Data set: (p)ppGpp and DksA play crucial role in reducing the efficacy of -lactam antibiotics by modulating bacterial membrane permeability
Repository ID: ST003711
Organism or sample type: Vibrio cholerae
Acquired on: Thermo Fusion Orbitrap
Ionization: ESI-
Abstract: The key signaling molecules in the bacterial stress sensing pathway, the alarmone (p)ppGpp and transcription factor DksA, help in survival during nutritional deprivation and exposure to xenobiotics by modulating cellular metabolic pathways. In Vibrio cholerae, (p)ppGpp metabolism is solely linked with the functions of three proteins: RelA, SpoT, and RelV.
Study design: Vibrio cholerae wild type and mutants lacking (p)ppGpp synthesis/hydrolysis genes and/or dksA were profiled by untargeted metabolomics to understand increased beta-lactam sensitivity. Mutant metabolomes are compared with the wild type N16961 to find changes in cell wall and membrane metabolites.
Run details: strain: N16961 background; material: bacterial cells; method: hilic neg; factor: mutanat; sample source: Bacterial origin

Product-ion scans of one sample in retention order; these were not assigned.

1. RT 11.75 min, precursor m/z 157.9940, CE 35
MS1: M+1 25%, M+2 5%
60.0168 : 32
59.0135 : 100

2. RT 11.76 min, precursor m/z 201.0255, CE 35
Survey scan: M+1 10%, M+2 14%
159.0134 : 11
129.8328 : 12
60.0861 : 13
59.0135 : 100

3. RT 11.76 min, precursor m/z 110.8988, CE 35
104.0647 : 95
103.9929 : 99
57.9596 : 100

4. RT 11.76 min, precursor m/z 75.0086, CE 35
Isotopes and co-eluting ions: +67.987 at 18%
75.0083 : 100
73.1926 : 61
72.9870 : 58
70.1247 : 57
68.5034 : 63
56.5067 : 56

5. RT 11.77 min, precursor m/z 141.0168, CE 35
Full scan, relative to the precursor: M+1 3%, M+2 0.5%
59.0135 : 100

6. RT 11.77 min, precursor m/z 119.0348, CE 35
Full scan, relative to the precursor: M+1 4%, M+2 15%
59.0135 : 100

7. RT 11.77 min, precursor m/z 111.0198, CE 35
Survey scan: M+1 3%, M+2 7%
111.0194 : 100
104.9992 : 29
74.9781 : 25
64.0605 : 27

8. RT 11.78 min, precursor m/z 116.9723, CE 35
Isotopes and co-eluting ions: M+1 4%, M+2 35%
108.2222 : 34
97.9716 : 33
95.4173 : 28
84.5980 : 31
82.6563 : 28
73.5606 : 38
70.2071 : 31
63.2237 : 32
59.0133 : 100
58.3094 : 27
52.3657 : 29
50.1587 : 34

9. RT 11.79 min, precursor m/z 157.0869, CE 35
59.0135 : 100

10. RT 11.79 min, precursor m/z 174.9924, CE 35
91.5297 : 17
75.0720 : 15
60.9248 : 15
59.0135 : 100

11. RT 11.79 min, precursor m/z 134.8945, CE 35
134.8940 : 94
129.4792 : 37
99.9251 : 42
66.1426 : 57
65.7037 : 40
64.8107 : 36
62.8187 : 34
60.8756 : 32
59.0135 : 100
58.8181 : 35
55.8084 : 35

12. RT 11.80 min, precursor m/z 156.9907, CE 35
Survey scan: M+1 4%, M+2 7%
59.0135 : 100
